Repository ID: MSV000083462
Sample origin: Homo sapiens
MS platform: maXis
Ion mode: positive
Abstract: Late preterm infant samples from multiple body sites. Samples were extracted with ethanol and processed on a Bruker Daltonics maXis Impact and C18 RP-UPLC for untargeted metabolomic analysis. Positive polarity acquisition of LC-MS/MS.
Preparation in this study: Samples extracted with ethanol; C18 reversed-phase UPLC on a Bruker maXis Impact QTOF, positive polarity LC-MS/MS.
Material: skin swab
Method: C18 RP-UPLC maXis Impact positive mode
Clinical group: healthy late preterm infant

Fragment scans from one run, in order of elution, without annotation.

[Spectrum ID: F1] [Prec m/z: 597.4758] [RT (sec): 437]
m/z	intensity (%)
133.0899	100.0
89.0635	59.3
177.1175	40.0
595.3982	19.1
85.1046	9.4
479.1788	8.0
113.1359	6.7
134.0944	6.6
127.1522	6.1
233.0860	6.0
415.2687	5.6
87.0484	5.4
178.1205	5.4
381.1047	5.2

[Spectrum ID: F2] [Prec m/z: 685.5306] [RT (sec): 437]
m/z	intensity (%)
133.0899	100.0
89.0630	55.5
177.1184	48.3
683.4545	12.9
85.1048	12.9
117.0949	12.5
221.1448	8.8
183.2165	7.7
315.2987	7.4
682.4641	6.7
134.0923	6.6
227.2436	6.0
131.0754	5.9
503.3155	5.9

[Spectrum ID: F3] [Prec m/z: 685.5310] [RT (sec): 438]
m/z	intensity (%)
133.0899	100.0
177.1170	51.4
89.0632	41.1
85.1050	16.5
221.1461	13.7
683.4489	9.9
183.2148	9.4
113.1371	8.8
127.1522	7.9
134.0921	7.7
315.2988	7.7
685.5262	7.0
71.0888	6.1
117.0966	5.7

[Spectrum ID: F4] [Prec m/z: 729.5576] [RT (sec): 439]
m/z	intensity (%)
133.0902	100.0
177.1172	43.1
89.0637	42.7
221.1431	12.4
183.2182	9.7
117.0951	9.3
727.4638	8.7
227.1327	7.0
85.1040	6.9
315.2946	6.1
729.5613	6.0
127.1522	6.0
271.2721	5.0
175.1034	4.9

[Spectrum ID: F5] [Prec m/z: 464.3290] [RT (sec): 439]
m/z	intensity (%)
133.0903	100.0
89.0636	81.8
177.1194	37.5
85.1048	24.7
333.1985	19.7
289.1723	13.7
377.2263	11.4
283.1875	11.3
375.2134	10.7
239.1525	10.3
111.1229	8.2
144.0824	8.1
99.1204	7.5
413.2972	7.5

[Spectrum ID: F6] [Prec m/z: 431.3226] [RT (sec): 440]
m/z	intensity (%)
429.3319	100.0
428.7867	9.2
428.2833	8.9
133.0907	2.3
89.0625	1.9
251.0880	1.5
277.1041	1.2

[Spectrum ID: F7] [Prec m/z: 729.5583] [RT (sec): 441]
m/z	intensity (%)
133.0898	100.0
89.0636	46.0
177.1166	36.8
183.2159	13.1
221.1444	13.0
117.0956	9.2
127.1531	9.2
85.1046	7.9
271.2718	7.4
87.0470	6.5
175.1018	6.5
134.0941	6.4
113.1365	5.6
71.0892	4.7

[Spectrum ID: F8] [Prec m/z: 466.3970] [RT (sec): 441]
m/z	intensity (%)
133.0901	100.0
89.0631	74.6
177.1166	33.0
283.1823	17.2
333.1955	12.8
85.1053	12.2
71.0890	11.5
289.1689	10.6
463.3163	10.0
450.3719	9.1
195.1288	8.7
419.2450	8.1
87.0475	7.9
107.0768	7.5

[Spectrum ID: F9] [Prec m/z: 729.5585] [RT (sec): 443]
m/z	intensity (%)
133.0900	100.0
89.0632	44.8
177.1176	42.4
183.2170	12.3
85.1040	10.3
127.1522	9.0
117.0949	7.0
134.0923	6.9
315.2999	6.7
729.5585	6.4
87.0475	6.0
113.1363	5.6
71.0886	5.4
227.2475	5.1

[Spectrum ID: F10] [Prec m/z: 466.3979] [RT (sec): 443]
m/z	intensity (%)
133.0898	100.0
89.0634	78.2
177.1187	34.5
85.1048	18.7
283.1837	17.3
195.1296	15.7
239.1589	14.3
71.0896	10.4
333.1986	10.0
151.0999	9.9
97.1037	9.8
111.1204	8.3
296.2700	7.9
289.1708	7.4

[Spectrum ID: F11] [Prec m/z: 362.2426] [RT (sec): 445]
m/z	intensity (%)
362.2421	100.0
251.0884	20.1
277.1054	15.9
207.0582	15.5
340.2283	13.7
233.0768	10.1
205.0950	7.8
163.0320	6.5
271.1378	6.0
183.0838	5.7
227.1098	5.5
249.1262	4.3
321.1356	4.3
303.1202	4.2

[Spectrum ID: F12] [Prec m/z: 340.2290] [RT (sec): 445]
m/z	intensity (%)
340.2293	100.0
251.0879	25.4
318.2162	18.8
277.1045	18.0
207.0596	16.2
105.0366	16.1
233.0770	13.3
163.0816	11.2
321.1298	10.7
183.0833	8.4
249.1257	8.1
161.0684	7.5
163.0330	6.9
227.1118	6.7

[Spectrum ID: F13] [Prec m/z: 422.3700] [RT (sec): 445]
m/z	intensity (%)
180.9954	100.0
133.0901	43.0
89.0631	36.6
162.9843	30.7
152.9989	30.7
199.0056	19.1
85.1046	15.8
239.1547	11.6
177.1140	10.0
274.1886	7.3
237.0596	6.9
134.9895	6.2
90.0670	5.9
181.9991	5.0

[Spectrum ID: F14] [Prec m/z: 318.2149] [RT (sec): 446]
m/z	intensity (%)
318.2145	100.0
251.0883	27.7
207.0591	27.6
277.1022	19.3
233.0748	17.0
296.2018	16.5
183.0844	16.3
163.0327	14.5
181.0452	14.2
149.0633	13.8
150.0683	13.7
205.0975	11.0
227.1105	10.5
189.0474	9.2

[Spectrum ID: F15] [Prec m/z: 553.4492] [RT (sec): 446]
m/z	intensity (%)
133.0903	100.0
89.0634	82.4
177.1177	38.6
340.2301	28.0
85.1048	18.5
340.7305	17.6
183.2165	12.1
318.2165	9.8
371.2383	8.1
221.1452	8.0
134.0934	7.6
71.0895	7.4
327.2119	6.9
117.0941	6.5

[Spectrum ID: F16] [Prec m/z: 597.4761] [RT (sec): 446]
m/z	intensity (%)
133.0905	100.0
89.0637	61.4
177.1185	41.3
384.2561	21.1
183.2162	14.1
384.7610	12.3
85.1046	11.2
127.1526	8.5
318.2151	7.2
415.2653	6.9
87.0481	6.8
340.2306	6.3
99.1208	6.2
134.0932	6.0

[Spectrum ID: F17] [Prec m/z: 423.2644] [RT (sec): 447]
m/z	intensity (%)
180.9953	100.0
152.9996	42.9
162.9843	32.8
199.0061	17.0
134.9884	9.5
237.0595	5.0
181.9989	4.2
255.0716	1.7
163.9881	1.6
154.0036	1.5
311.1347	1.4
182.9999	1.1
133.0903	1.1
89.0627	1.0

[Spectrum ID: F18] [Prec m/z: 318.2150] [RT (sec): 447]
m/z	intensity (%)
318.2156	100.0
251.0879	41.2
207.0605	28.6
149.0648	20.2
150.0669	19.9
233.0767	16.3
277.1057	15.8
296.2022	13.4
161.0711	12.9
105.0392	11.2
163.0303	10.3
183.0843	9.4
145.0217	8.5
181.0439	8.1

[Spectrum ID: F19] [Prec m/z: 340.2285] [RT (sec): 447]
m/z	intensity (%)
340.2295	100.0
298.2835	86.5
280.2721	48.2
251.0872	28.8
277.1041	26.0
105.0367	21.3
207.0593	20.7
299.2868	20.5
233.0785	20.1
163.0801	19.2
318.2141	12.6
163.0337	11.4
281.2764	10.7
142.1640	10.6

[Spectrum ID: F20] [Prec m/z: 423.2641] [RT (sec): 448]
m/z	intensity (%)
180.9952	100.0
152.9996	48.9
162.9841	35.6
199.0064	16.5
134.9885	11.5
181.9987	4.7
237.0593	4.4
154.0026	1.7
255.0705	1.5
311.1346	1.4
163.9869	1.3
133.0904	1.2
106.9926	1.1
171.0106	1.1

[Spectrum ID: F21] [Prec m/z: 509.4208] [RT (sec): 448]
m/z	intensity (%)
133.0899	100.0
296.2011	67.6
89.0635	58.9
177.1176	32.5
296.7019	24.5
85.1053	18.9
507.3246	17.1
183.2175	14.6
274.1872	9.4
239.1562	8.9
327.2092	8.4
283.1828	7.2
71.0892	6.6
221.1468	5.7

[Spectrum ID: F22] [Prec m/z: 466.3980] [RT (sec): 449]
m/z	intensity (%)
133.0900	100.0
89.0632	74.8
252.1742	35.7
180.9953	33.3
177.1168	27.3
85.1052	13.5
283.1853	13.0
199.0074	11.8
195.1274	8.7
161.0703	8.1
153.0002	7.7
239.1580	7.7
183.2162	6.7
134.0952	6.3

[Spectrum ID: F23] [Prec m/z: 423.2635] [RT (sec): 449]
m/z	intensity (%)
180.9950	100.0
152.9991	48.4
162.9840	35.4
199.0057	15.6
134.9881	9.9
181.9984	4.8
237.0590	3.7
89.0629	2.0
133.0902	1.9
154.0031	1.7
311.1331	1.3
163.9876	1.3
106.9927	1.3
171.0101	1.3

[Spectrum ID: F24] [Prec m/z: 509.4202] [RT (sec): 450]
m/z	intensity (%)
133.0904	100.0
89.0634	67.3
296.2017	39.2
177.1165	37.2
85.1048	19.7
296.7028	14.2
507.3269	13.5
283.1819	10.9
327.2116	10.4
134.0936	10.3
274.1891	9.9
127.1522	8.6
71.0892	8.2
183.2171	7.2

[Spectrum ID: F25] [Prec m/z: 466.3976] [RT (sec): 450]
m/z	intensity (%)
133.0906	100.0
89.0636	94.7
177.1180	37.4
180.9939	29.7
252.1755	23.9
85.1043	18.0
134.0930	15.3
239.1552	12.6
283.1821	12.5
161.0695	11.9
71.0892	9.2
153.0015	6.9
151.1009	6.9
199.0046	6.5

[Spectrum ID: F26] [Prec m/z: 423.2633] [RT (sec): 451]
m/z	intensity (%)
180.9948	100.0
152.9992	48.4
162.9839	32.6
199.0061	16.4
134.9880	10.6
181.9984	4.5
237.0586	4.4
89.0632	3.6
133.0902	2.8
154.0026	2.3
171.0099	1.8
163.9877	1.6
311.1346	1.5
255.0716	1.3

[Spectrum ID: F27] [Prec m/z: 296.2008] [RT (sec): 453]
m/z	intensity (%)
296.2017	100.0
251.0882	40.6
207.0593	35.9
277.1055	24.4
183.0832	21.7
233.0754	20.7
161.0694	19.5
205.0965	18.9
189.0497	15.2
163.0345	14.7
181.0395	10.9
139.0591	10.4
274.1881	9.9
225.0704	8.3

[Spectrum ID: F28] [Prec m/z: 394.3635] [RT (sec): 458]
m/z	intensity (%)
133.0886	100.0
195.1297	98.6
89.0623	72.1
151.1021	32.0
85.1039	29.9
377.3299	18.7
71.0900	17.4

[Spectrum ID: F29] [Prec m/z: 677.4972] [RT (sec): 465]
m/z	intensity (%)
677.4977	100.0
365.1443	18.1
337.1131	10.0
366.1500	3.4
338.1170	1.7
675.4575	1.1
674.4354	0.5

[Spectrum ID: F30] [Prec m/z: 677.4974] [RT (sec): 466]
m/z	intensity (%)
677.4971	100.0
365.1452	16.6
337.1139	9.6
366.1487	3.6
338.1173	1.3
675.4722	1.1
675.4409	0.8

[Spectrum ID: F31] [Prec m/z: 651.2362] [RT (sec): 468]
m/z	intensity (%)
337.1128	100.0
338.1170	22.7
648.4886	10.1
649.4468	6.3
647.4832	4.3
339.1167	2.8

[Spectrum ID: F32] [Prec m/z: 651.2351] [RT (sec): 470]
m/z	intensity (%)
337.1123	100.0
338.1156	20.7
648.4847	10.6
649.4531	5.0
647.4811	3.6
339.1179	3.1
605.4095	1.0

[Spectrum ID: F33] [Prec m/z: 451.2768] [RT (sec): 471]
m/z	intensity (%)
451.2758	100.0
229.1658	10.4
133.0876	8.6
395.2168	6.3
205.1645	6.2
233.1592	6.2
163.1163	4.8
449.2660	4.7
383.3397	4.7
425.3501	4.7
107.0874	4.1
239.1573	4.1
89.0613	3.8
121.1027	3.5

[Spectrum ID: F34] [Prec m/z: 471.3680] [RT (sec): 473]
m/z	intensity (%)
453.3456	100.0
469.3588	37.3
383.3398	32.1
425.3477	22.5
454.3487	22.0
367.2898	14.7
135.1182	12.8
436.3356	12.8
189.1192	12.0

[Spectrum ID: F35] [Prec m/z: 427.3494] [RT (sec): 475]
m/z	intensity (%)
427.3500	100.0
151.0785	7.9
393.3595	6.6
225.0865	6.2
125.0976	4.8
147.1176	4.4
425.3372	4.1
95.0886	3.9

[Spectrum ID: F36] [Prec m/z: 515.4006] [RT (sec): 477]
m/z	intensity (%)
515.4001	100.0
513.3787	6.5
513.3423	4.7

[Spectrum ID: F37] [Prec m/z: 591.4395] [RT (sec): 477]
m/z	intensity (%)
411.3717	100.0
589.4416	69.9
412.3761	36.3
591.4478	6.1
413.3787	5.1
429.3812	3.5
157.1039	1.5
430.3866	1.5
81.0718	1.4
393.3567	1.3

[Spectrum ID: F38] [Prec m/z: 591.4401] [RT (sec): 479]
m/z	intensity (%)
411.3718	100.0
589.4408	81.4
412.3752	33.3
591.4434	6.6
413.3817	6.5
429.3831	4.0
393.3569	2.2
430.3878	2.0
394.3604	1.2

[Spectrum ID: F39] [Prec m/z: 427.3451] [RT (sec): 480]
m/z	intensity (%)
427.3487	100.0
381.3231	15.4
340.2828	8.5
382.3294	5.6
341.2947	5.5
215.1434	3.6
135.1213	3.5
145.1059	3.4
325.2603	3.3
161.1363	3.3
339.2766	2.9
152.9992	2.9

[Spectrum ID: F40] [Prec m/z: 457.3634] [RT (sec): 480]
m/z	intensity (%)
457.3602	100.0
455.3619	56.4
421.3573	15.6
437.3518	7.7
439.3675	7.3
422.3585	6.8
438.3547	2.8
215.1496	2.4
440.3717	2.3
175.1526	2.3
187.1540	2.2
403.3424	2.1
419.3412	2.0
135.1200	1.9

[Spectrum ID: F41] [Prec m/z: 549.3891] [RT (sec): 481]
m/z	intensity (%)
549.3890	100.0
546.4179	38.5
547.3746	8.7
547.4198	8.2
337.1098	5.0
545.4107	2.4
546.3165	1.6
546.4880	1.4
381.1939	1.2
421.2312	1.0

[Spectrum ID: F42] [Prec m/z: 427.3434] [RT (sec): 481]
m/z	intensity (%)
427.3455	100.0
340.2838	13.8
381.3264	12.6
135.1195	9.0
109.1040	5.1
409.3581	4.6
213.1706	4.2
341.2874	4.2
382.3324	4.1
175.1159	3.9
180.9897	3.5

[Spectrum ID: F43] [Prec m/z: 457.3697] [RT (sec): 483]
m/z	intensity (%)
455.3627	100.0
421.3571	48.5
422.3601	22.6
439.3678	13.7
437.3525	12.8
403.3477	6.1
440.3726	6.1
121.1035	5.0
438.3599	5.0
215.1509	5.0
175.1524	4.8
149.1341	4.7
161.1376	4.5
173.1396	4.4

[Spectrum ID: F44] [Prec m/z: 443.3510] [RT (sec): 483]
m/z	intensity (%)
441.3289	100.0
135.1198	25.6
425.3510	19.9
315.1026	18.2
409.3502	17.3
147.1182	17.1
119.0894	15.9
427.3563	15.6
183.1112	14.7
341.2907	14.7
381.3241	14.7
121.1064	14.0
243.1800	13.3

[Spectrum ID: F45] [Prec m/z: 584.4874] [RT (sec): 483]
m/z	intensity (%)
133.0871	100.0
89.0609	55.2
567.4532	50.3
582.3793	46.6
177.1162	45.4
483.3769	45.4
484.3827	41.1
581.4196	29.7
227.1300	28.5
581.3019	26.7
581.3765	26.7
395.2123	24.5

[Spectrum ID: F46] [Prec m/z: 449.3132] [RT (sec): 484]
m/z	intensity (%)
449.3125	100.0
447.3027	3.3
107.0898	2.3
145.1054	2.3
163.1189	2.1
362.2616	1.9

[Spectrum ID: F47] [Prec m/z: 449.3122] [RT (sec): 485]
m/z	intensity (%)
449.3121	100.0
447.3079	9.2
135.1207	3.8
105.0721	3.8
149.1347	3.4
149.0636	3.2

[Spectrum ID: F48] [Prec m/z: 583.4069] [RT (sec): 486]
m/z	intensity (%)
583.4061	100.0
133.0906	6.3
483.3813	5.8
581.3976	4.0
89.0619	3.8
484.3837	3.6
155.0110	3.6
227.1303	3.4
159.1217	2.6
109.1051	2.3
580.3967	2.2
580.3427	2.1

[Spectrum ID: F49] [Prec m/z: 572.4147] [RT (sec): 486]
m/z	intensity (%)
569.3817	100.0
337.1169	71.8
365.1411	71.8
117.0944	55.0
570.4118	40.9
261.1156	36.6
313.2073	29.5
563.3790	29.5
389.2570	27.9
289.2616	26.5
572.4149	26.5
133.0908	26.2

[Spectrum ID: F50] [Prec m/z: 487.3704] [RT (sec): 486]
m/z	intensity (%)
487.3712	100.0
485.3553	57.2
449.3087	11.2
471.3581	5.7

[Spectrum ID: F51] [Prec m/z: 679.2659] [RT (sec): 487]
m/z	intensity (%)
365.1438	100.0
677.4960	60.8
337.1120	53.7
366.1457	27.2
338.1139	13.4
367.1503	4.2
339.1165	2.3
676.4728	2.2
514.4216	2.1
243.1046	2.0
369.3125	1.7
676.4299	1.7
215.1340	1.4

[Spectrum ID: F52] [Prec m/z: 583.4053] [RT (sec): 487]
m/z	intensity (%)
583.4043	100.0
483.3756	3.8
581.4191	3.6
133.0876	3.6
581.3860	3.5
125.1004	3.3
189.1221	3.1
484.3859	2.8
580.3696	2.6
153.0930	2.5
558.0238	2.2
389.2668	2.2
171.1058	2.0
227.1317	2.0

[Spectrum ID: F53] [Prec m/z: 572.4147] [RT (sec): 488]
m/z	intensity (%)
569.4182	100.0
175.1366	66.7
570.4068	66.0
389.2554	58.3
337.1109	57.9
563.3941	54.4
569.3344	51.2
429.2855	36.9
117.0938	31.7
261.1164	31.1
133.0857	30.1
447.2993	27.8
331.2146	27.2
505.3462	27.2

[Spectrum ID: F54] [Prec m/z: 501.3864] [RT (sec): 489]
m/z	intensity (%)
501.3869	100.0
498.2885	3.5
499.3528	1.8
499.3875	1.7
442.2195	1.3

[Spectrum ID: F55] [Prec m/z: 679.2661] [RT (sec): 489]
m/z	intensity (%)
365.1445	100.0
337.1120	51.6
366.1476	26.4
677.4956	17.1
338.1149	10.6
677.4489	7.7
367.1435	3.2
514.4214	1.7
677.3694	1.5
676.4542	1.4

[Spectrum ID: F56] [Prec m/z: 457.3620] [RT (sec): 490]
m/z	intensity (%)
457.3605	100.0
455.3612	12.4
421.3575	7.3
437.3506	3.3
439.3690	3.3
422.3621	3.2
135.1213	2.2
341.2920	2.2
193.1638	1.6
121.1037	1.6
109.1048	1.4
440.3763	1.3
149.1373	1.3
187.1544	1.3

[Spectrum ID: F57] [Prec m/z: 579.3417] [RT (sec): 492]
m/z	intensity (%)
263.0001	100.0
180.9931	52.1
235.0047	36.8
244.9894	20.5
319.0643	15.0
264.0044	10.3
237.0575	9.9
219.0093	9.2
199.0049	8.4
216.9944	7.9
152.9987	7.9
449.2007	7.2
162.9820	7.0
393.1387	5.4

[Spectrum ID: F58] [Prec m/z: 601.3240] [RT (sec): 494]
m/z	intensity (%)
601.3238	100.0
315.1032	39.1
545.2590	17.2
527.2491	16.3
259.0394	16.0
179.0719	12.2
499.2531	11.1
471.1850	10.2
316.1080	5.8
501.2692	4.9
528.2516	4.3
546.2620	4.0
443.1894	3.8
500.2559	3.1

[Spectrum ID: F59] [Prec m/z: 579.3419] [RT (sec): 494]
m/z	intensity (%)
263.0000	100.0
180.9931	43.5
235.0053	31.9
244.9898	18.3
319.0639	12.5
219.0100	8.6
216.9939	7.7
237.0574	7.7
199.0035	7.6
264.0044	7.5
449.2019	6.8
162.9819	6.8
152.9982	6.2
393.1368	4.9

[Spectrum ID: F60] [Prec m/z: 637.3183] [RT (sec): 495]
m/z	intensity (%)
581.2546	100.0
637.3190	37.1
582.2578	31.0
393.0943	28.9
525.1904	26.6
337.0301	19.9
526.1954	7.8
147.1184	5.5
583.2610	5.4
469.1248	5.2
394.0977	4.4
239.0503	3.1
338.0358	2.6
295.1129	1.8

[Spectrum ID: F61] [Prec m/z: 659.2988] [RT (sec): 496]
m/z	intensity (%)
659.3007	100.0
657.4702	20.0
581.2610	2.0
656.4611	1.8
602.3333	1.4
136.0648	1.3
639.3095	1.2

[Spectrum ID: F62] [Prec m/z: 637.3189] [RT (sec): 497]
m/z	intensity (%)
581.2551	100.0
393.0946	37.3
637.3174	37.0
582.2583	32.8
525.1906	32.7
337.0302	28.9
526.1956	9.8
147.1201	7.6
394.0980	6.6
469.1278	5.9
583.2617	5.1
239.0517	4.3
338.0344	3.1
295.1154	2.6

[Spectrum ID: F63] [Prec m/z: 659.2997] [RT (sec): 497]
m/z	intensity (%)
659.3003	100.0
657.4664	23.4
601.3185	2.1
136.0675	1.8

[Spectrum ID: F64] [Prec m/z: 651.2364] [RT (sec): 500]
m/z	intensity (%)
337.1115	100.0
338.1143	19.7
648.4915	10.2
339.1186	3.8
647.4823	3.5
649.4830	2.8
649.4396	2.7
581.2516	1.6
215.1286	1.1
281.1385	1.1

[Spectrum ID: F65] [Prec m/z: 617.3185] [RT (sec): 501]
m/z	intensity (%)
617.3192	100.0
540.0163	81.9
477.9991	29.2
558.0258	24.6
315.1035	21.1
476.0039	18.3
269.1422	15.3
389.1750	15.1
615.4498	14.4
614.4399	12.7
393.9768	12.4
561.2554	11.9
413.9873	10.3
415.9778	9.2

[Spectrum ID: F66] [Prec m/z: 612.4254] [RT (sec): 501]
m/z	intensity (%)
612.4259	100.0
609.4243	7.0
283.2639	6.3
610.4316	4.6
269.1405	4.2
389.1772	3.6
317.1811	3.1
609.3488	2.8
265.1255	2.8
609.9205	2.2
417.2453	2.2
505.3551	1.9
561.2449	1.9
447.3054	1.9

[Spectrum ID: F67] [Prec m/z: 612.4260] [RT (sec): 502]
m/z	intensity (%)
612.4262	100.0
609.4141	5.9
315.1058	5.4
610.4377	4.2
283.2683	3.5
269.1356	3.1
259.0352	3.1
609.3493	3.1
389.1825	2.5
179.0738	2.4
331.0946	2.0
180.9884	1.9
317.1791	1.8
337.1148	1.8

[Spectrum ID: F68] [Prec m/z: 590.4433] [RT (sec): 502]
m/z	intensity (%)
587.4235	100.0
588.4272	37.0
117.0934	6.8
180.9897	5.4
215.1315	5.1
397.2259	5.0
411.3682	3.9
108.0892	3.9
587.9113	3.5
99.0803	3.4
379.2173	3.4
209.0590	3.3
380.2267	3.2
143.0407	2.9

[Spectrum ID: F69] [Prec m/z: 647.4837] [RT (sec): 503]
m/z	intensity (%)
337.1112	100.0
647.4824	45.9
338.1158	8.2
645.4476	6.7
644.4553	2.3
389.1276	1.7

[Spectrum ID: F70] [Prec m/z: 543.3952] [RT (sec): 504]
m/z	intensity (%)
543.3983	100.0
541.4201	13.4
541.3466	5.8
251.0588	3.9
337.1075	3.8

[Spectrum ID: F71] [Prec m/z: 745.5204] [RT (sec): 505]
m/z	intensity (%)
745.5217	100.0
743.4973	2.9
742.4912	1.6
310.2889	1.2
709.4362	0.9
155.1051	0.9
309.2778	0.9

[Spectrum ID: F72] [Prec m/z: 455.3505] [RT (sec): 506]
m/z	intensity (%)
455.3459	100.0
437.3529	20.6
453.3447	19.1
435.3285	11.2
149.1354	11.0
149.0624	8.5
159.1194	7.3
123.1185	7.2
135.1194	7.2
121.1051	7.1
147.1168	7.0
395.3320	7.0
453.2993	7.0
173.1372	6.9

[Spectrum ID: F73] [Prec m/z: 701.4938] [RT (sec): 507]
m/z	intensity (%)
701.4936	100.0
699.5002	2.0
659.3017	1.0
699.4078	0.9
698.4857	0.9
310.2822	0.9

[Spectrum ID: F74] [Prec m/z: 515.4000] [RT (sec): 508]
m/z	intensity (%)
515.4011	100.0
513.3636	8.1
109.1034	3.6
477.3369	3.1
125.0986	2.9

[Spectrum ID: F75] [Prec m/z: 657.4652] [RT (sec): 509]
m/z	intensity (%)
657.4684	100.0
337.1167	1.7
654.4459	1.6
654.4014	1.6
655.4657	1.6
655.4153	1.4
310.2898	1.1
311.2876	1.0
340.1137	1.0

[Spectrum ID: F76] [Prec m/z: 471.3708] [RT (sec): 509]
m/z	intensity (%)
471.3749	100.0
469.3349	12.6
469.3728	7.2
307.1128	6.2
121.1043	5.4
251.0529	4.5
221.1582	4.0

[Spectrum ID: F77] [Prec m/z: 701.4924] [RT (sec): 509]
m/z	intensity (%)
701.4937	100.0
699.4987	5.4
699.4406	4.6
365.1469	3.9
698.4976	3.6
698.4168	3.0
699.3972	2.0

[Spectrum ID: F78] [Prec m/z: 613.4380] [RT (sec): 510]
m/z	intensity (%)
613.4395	100.0
611.4150	25.0
611.9178	12.9
317.1753	2.8
610.4203	1.8
337.1124	1.8
451.2753	1.5
459.2785	1.1

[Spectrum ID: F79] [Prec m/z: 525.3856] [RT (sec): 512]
m/z	intensity (%)
525.3848	100.0
523.3672	12.0
211.1017	2.6
522.6030	2.3
523.6099	1.9
243.1234	1.7
313.2821	1.7
133.0876	1.5
522.3679	1.5
203.1843	1.5
95.0796	1.3
187.1500	1.3

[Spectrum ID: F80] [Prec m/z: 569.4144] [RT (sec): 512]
m/z	intensity (%)
569.4130	100.0
368.3591	4.3
567.3732	3.7
369.3636	1.8
567.4697	1.7

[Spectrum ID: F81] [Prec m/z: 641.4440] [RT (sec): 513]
m/z	intensity (%)
641.4452	100.0
638.4283	4.8
639.4305	4.8
305.1622	2.0

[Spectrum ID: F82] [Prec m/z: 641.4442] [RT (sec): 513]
m/z	intensity (%)
641.4452	100.0
639.4249	4.3
305.1642	3.1
638.4320	1.9
505.3480	1.5
313.2057	1.4
621.4331	1.4
186.1272	1.4

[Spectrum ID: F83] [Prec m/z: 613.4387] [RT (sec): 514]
m/z	intensity (%)
613.4392	100.0
611.4164	14.8
611.9166	5.5
317.1731	4.4
610.4047	2.8
610.3373	2.8
337.1107	2.7
611.3481	2.0

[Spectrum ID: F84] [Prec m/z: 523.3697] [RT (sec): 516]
m/z	intensity (%)
523.3698	100.0
521.3536	27.6
520.3696	5.5
313.2849	4.1

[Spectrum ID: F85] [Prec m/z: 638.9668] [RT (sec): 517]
m/z	intensity (%)
635.4234	100.0
637.4374	88.3
636.4323	33.1

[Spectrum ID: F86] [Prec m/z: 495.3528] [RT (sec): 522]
m/z	intensity (%)
495.3539	100.0
477.3382	10.4
493.3453	6.7
478.3440	5.5

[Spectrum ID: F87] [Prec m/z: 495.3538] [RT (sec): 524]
m/z	intensity (%)
495.3522	100.0
477.3434	11.9
493.3252	6.2

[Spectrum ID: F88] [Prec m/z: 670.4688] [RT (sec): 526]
m/z	intensity (%)
670.4654	100.0
667.5175	5.2
667.4628	4.5
667.4200	3.2
668.5219	3.2
668.4272	1.8
621.4158	1.3
667.3694	1.3

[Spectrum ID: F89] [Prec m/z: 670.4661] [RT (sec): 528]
m/z	intensity (%)
670.4657	100.0
667.5234	3.4
407.2096	3.2
667.4133	2.0
668.4131	1.6
668.4833	1.6
447.2973	1.3
117.0927	1.2
337.1085	1.1
389.2581	1.0
505.3348	0.7

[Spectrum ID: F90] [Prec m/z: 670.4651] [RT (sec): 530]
m/z	intensity (%)
670.4666	100.0
407.2117	5.6
667.5117	3.8
667.4104	3.2
668.4105	1.8
668.5183	1.6
337.1160	1.4
667.9706	1.3
563.3796	0.9
621.4211	0.9
447.3024	0.9
617.3136	0.8
599.3073	0.8
667.0928	0.8

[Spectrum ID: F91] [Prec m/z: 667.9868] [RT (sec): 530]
m/z	intensity (%)
665.5045	100.0
666.4377	41.9
505.3627	31.3
664.4747	28.9
407.2131	28.3
389.2573	25.3
